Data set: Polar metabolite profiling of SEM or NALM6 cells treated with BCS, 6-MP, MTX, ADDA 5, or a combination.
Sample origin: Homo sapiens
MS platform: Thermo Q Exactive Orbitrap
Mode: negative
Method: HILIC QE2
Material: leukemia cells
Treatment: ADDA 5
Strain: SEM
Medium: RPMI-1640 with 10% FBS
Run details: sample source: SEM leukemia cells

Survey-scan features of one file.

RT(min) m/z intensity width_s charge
7.68 269.039 2.1e5 4 -
7.68 322.059 2.1e5 18 -
7.70 320.043 1.6e6 18 -
7.70 167.006 1.1e6 37 -
7.70 323.043 8.9e5 19 1
7.70 123.016 6.7e5 39 -
7.70 476.086 6.3e5 19 -
7.70 157.124 4.2e5 54 -
7.70 319.047 4.2e5 20 -
7.70 121.031 3.8e5 57 -
7.70 407.064 3.2e5 26 -
7.70 322.047 3.1e5 12 -
7.70 74.025 2.9e5 38 -
7.70 212.057 2.1e5 42 -
7.70 475.089 1.9e5 18 -
7.72 94.980 2.1e6 15 -
7.72 113.026 7.8e5 32 -
7.72 419.065 6.8e5 13 1
7.72 130.023 4.8e5 6 -
7.72 199.037 2.1e5 16 -
7.75 304.048 6.5e5 19 -
7.75 183.031 4.9e5 31 -
7.75 575.107 4.4e5 12 1
7.75 110.026 3.4e5 57 -
7.75 100.040 3.2e5 39 -
7.75 375.057 2.4e5 12 -
7.75 549.986 2.3e5 16 1
7.75 437.074 1.9e5 15 -
7.77 257.030 2.9e6 13 1
7.77 233.031 1.5e6 19 -
7.77 168.013 6.7e5 48 -
7.77 127.041 1.9e5 19 -
7.80 141.021 1.7e6 31 1
7.80 131.019 1.2e6 12 -
7.80 118.016 1.2e6 35 -
7.80 505.064 6.7e5 18 -
7.80 294.083 6.4e5 16 -
7.80 324.065 6.0e5 22 -
7.80 389.053 4.5e5 21 -
7.80 486.110 3.9e5 16 1
7.80 102.020 3.8e5 63 -
7.80 523.075 3.8e5 19 -
7.80 286.056 3.6e5 15 -
7.80 151.997 3.5e5 4 -
7.80 277.943 2.8e5 3 -
7.80 225.041 2.5e5 15 -
7.80 332.062 2.5e5 18 -
7.80 200.105 2.0e5 21 -
7.80 293.176 1.9e5 58 -
7.82 201.041 1.4e6 29 -
7.82 192.052 1.1e6 19 -
7.82 230.067 7.0e5 29 -
7.82 189.053 5.4e5 32 -
7.82 177.041 4.5e5 37 -
7.82 217.036 3.9e5 32 -
7.82 408.047 3.6e5 23 -
7.82 396.970 3.2e5 12 -
7.84 259.046 1.6e6 21 1
7.84 291.008 4.6e5 22 1
7.84 425.057 2.4e5 17 -
7.85 162.042 1.3e6 39 -
7.85 272.089 5.1e5 21 -
7.85 398.058 3.6e5 29 -
7.85 224.003 2.4e5 12 -
7.85 494.096 2.1e5 14 1
7.85 189.041 1.9e5 26 -
7.87 390.049 1.6e6 19 -
7.87 409.043 1.2e6 22 -
7.87 406.043 1.1e6 32 -
7.87 117.021 5.8e5 42 -
7.87 159.031 5.7e5 31 -
7.87 504.081 5.0e5 16 -
7.87 485.126 4.6e5 14 -
7.87 404.045 2.8e5 26 -
7.87 249.043 2.6e5 12 -
7.87 132.031 2.2e5 39 -
7.90 87.009 2.2e6 15 -
7.90 94.981 2.0e6 6 -
7.90 131.019 1.2e6 9 -
7.90 172.026 7.7e5 38 -
7.90 408.059 6.1e5 18 1
7.90 424.054 4.0e5 17 -
7.90 229.036 3.4e5 19 -
7.90 192.041 3.0e5 34 -
7.90 183.042 2.7e5 32 -
7.90 132.020 2.5e5 29 -
7.90 126.021 2.1e5 44 -
7.90 155.036 2.1e5 21 -
7.90 391.052 2.0e5 21 -
7.90 409.026 1.9e5 14 -
7.90 228.052 1.9e5 29 -
7.92 403.061 1.7e6 23 1
7.92 262.057 1.0e6 22 -
7.92 234.062 7.0e5 21 -
7.92 377.073 5.0e5 15 -
7.92 405.047 3.8e5 23 -
7.92 364.052 3.1e5 19 -
7.92 422.004 3.1e5 22 1
7.92 325.998 2.6e5 15 1
7.92 170.010 2.3e5 32 -
